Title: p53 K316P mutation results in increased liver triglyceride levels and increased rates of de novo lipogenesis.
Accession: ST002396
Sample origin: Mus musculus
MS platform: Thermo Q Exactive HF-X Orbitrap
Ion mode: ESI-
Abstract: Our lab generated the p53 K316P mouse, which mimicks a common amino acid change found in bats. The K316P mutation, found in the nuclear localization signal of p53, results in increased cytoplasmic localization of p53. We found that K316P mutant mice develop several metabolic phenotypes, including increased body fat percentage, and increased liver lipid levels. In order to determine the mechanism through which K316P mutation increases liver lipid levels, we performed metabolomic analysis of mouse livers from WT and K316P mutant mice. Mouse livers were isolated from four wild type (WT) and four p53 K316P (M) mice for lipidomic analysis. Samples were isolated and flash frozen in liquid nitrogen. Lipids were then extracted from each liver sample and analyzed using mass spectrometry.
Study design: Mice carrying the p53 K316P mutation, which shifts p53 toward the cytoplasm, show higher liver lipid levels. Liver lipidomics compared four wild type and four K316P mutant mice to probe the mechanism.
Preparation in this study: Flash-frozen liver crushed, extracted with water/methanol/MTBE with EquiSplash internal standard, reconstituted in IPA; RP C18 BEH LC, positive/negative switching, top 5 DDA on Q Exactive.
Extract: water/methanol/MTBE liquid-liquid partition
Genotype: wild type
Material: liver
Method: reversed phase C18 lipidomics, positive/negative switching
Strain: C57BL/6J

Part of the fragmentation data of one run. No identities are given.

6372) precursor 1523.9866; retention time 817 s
106.3545:11 149.7309:10 152.9949:54 254.9427:11 279.2327:100 290.8588:11 305.2489:26 307.2643:21 414.9931:12 415.2246:16

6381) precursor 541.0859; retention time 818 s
69.9821:4 145.1038:4 186.8446:4 195.0227:9 213.0141:67 241.2615:3 257.0039:4 497.0950:100

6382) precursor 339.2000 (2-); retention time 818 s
50.2321:1 55.8505:1 61.0147:3 65.8012:2 183.0114:9 278.9881:5 290.9853:3 292.5711:2 318.9826:3 339.2000:100

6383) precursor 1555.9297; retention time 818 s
117.3036:13 128.7098:11 152.9954:24 227.8075:10 259.3655:11 279.2335:100 281.2486:12 302.1881:27 453.7879:11 786.3634:12 1033.4418:13 1074.5410:18

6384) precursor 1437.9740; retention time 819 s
152.9952:59 193.1921:11 216.9552:10 253.2186:13 267.2316:19 279.2339:100 281.2487:24 302.1881:27 405.8133:12 415.2242:12 1207.2200:14

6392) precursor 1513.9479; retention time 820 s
114.7121:5 152.9954:21 189.2215:5 198.5465:4 279.2332:100 281.2485:11 307.2647:15 328.7444:5 333.0300:5 415.2272:14 513.0851:5 660.3627:5 962.8568:5 1492.9207:6

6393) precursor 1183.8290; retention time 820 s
161.1168:75 213.9499:74 329.1834:78 375.6739:71 708.9280:100

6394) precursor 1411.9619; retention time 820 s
152.9953:55 169.1597:15 241.2178:56 279.2327:100 281.2478:26 448.2291:19 496.8647:20 832.4817:18

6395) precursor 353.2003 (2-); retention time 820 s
53.9503:2 58.6622:2 61.0082:6 72.5329:3 79.9562:3 96.9590:38 100.2261:2 113.7612:3 130.9041:2 135.1778:2 163.7503:3 204.9903:3 266.9873:5 312.9899:5 332.9827:3 353.2004:100

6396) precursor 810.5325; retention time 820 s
61.0063:60 78.9578:38 152.9947:58 174.1365:31 283.2633:100 303.2408:30

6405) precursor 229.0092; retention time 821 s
229.0091:100

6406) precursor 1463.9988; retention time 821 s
152.9951:40 249.2988:4 267.2335:7 279.2332:100 281.2476:8 295.2656:10 415.2276:14 433.2379:6 597.9393:4 598.0613:4 711.4946:4

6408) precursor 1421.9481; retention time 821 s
152.9952:45 230.1205:11 253.2161:56 279.2332:100 291.3174:9 415.2228:17 693.5669:10 709.3299:13

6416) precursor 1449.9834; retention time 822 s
152.9952:33 279.2335:100 280.2365:5 281.2487:22 415.2260:22 417.2409:3 433.2380:8 695.4702:8 697.4811:8 1449.9742:4

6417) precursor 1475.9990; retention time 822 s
152.9952:37 279.2333:100 281.2488:6 302.2355:6 305.2501:3 307.2651:16 415.2262:19 433.2354:6 695.4658:6 723.5078:3

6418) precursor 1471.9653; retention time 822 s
152.9952:27 254.9445:4 279.2334:100 280.2363:5 281.2492:28 302.2364:4 415.2268:13 853.4410:8 855.4586:6 1471.9596:10

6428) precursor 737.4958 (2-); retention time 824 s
152.9948:16 279.2331:100 280.2362:11 281.2490:11 305.2488:8 307.2643:28 308.2672:3 415.2260:8

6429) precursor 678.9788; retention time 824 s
61.0145:8 166.9919:100 202.7696:5 236.0678:4 286.2057:5 314.9850:22 678.9785:19

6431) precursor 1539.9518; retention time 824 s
118.4330:8 132.9553:9 152.9951:16 187.7919:8 225.6599:7 279.2333:100 280.2379:8 281.2486:25 302.1833:16 1471.9501:11

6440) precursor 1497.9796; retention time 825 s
152.9951:25 279.2335:100 281.2499:7 302.2399:5 305.2496:4 307.2649:15 415.2270:12 710.5056:3 853.4418:5 881.4690:4 1497.9636:8

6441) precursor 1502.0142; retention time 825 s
103.5458:5 152.9953:48 159.6016:5 221.8467:5 248.7475:6 279.2332:100 281.2469:12 305.2476:16 307.2664:25 347.4534:5 369.1230:6 409.9750:5 415.2255:18 433.2377:8 441.2407:7 577.8690:5 617.5439:5 657.3748:5

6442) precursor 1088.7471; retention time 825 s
119.8706:31 143.1179:62 155.0818:74 186.1239:31 197.1295:100 256.2037:57 282.1842:44 506.4516:35 573.3288:35 602.2928:32 703.1227:40 709.3290:41 948.9996:46 998.5532:37 1088.7393:65

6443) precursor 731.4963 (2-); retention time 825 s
152.9955:19 279.2336:100 280.2401:7 286.6575:6 295.2652:22 415.2253:8

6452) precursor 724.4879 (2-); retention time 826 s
152.9951:14 279.2334:100 280.2364:15 281.2491:27 415.2267:7

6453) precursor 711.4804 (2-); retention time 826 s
129.0940:4 152.9951:20 253.2178:26 255.2329:22 279.2326:100 280.2369:15 281.2492:27 450.9346:5 498.3284:6

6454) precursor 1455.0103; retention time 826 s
152.9951:74 153.9984:7 192.1125:7 279.2330:100 280.2363:73 281.2477:58 282.2525:32 283.2533:10 415.2254:10 416.2303:16 417.2335:9 699.4800:10 732.5811:7 1338.8864:8 1447.1722:8

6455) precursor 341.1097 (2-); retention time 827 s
56.7938:4 59.0127:51 61.0100:6 61.0130:4 71.0127:40 89.0232:100 101.0232:27 113.0235:19 119.0341:31 131.0344:4 143.0353:4 153.4443:4 161.0456:5 179.0552:16 192.4184:4 223.3562:5 236.9961:5 272.9972:5 280.9822:4 300.9890:10 320.9949:6 341.1100:8

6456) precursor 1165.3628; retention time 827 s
91.0866:18 114.9351:19 152.9951:25 172.7897:24 268.7172:21 279.2328:100 281.2485:79 282.2510:22 388.7252:20 446.7574:19 451.1694:20 914.1494:23

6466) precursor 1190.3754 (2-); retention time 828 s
279.2332:100 280.2356:16 281.2493:97 282.2527:15 302.1886:14 307.2651:10 340.4699:6 415.2249:14 614.3751:7 623.0685:6 798.9211:6 1790.5571:7

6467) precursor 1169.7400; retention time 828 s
101.0571:7 121.1645:7 152.9955:17 154.1480:7 217.9453:21 217.9687:13 279.2330:100 281.2491:20 415.2256:16 1145.0781:7
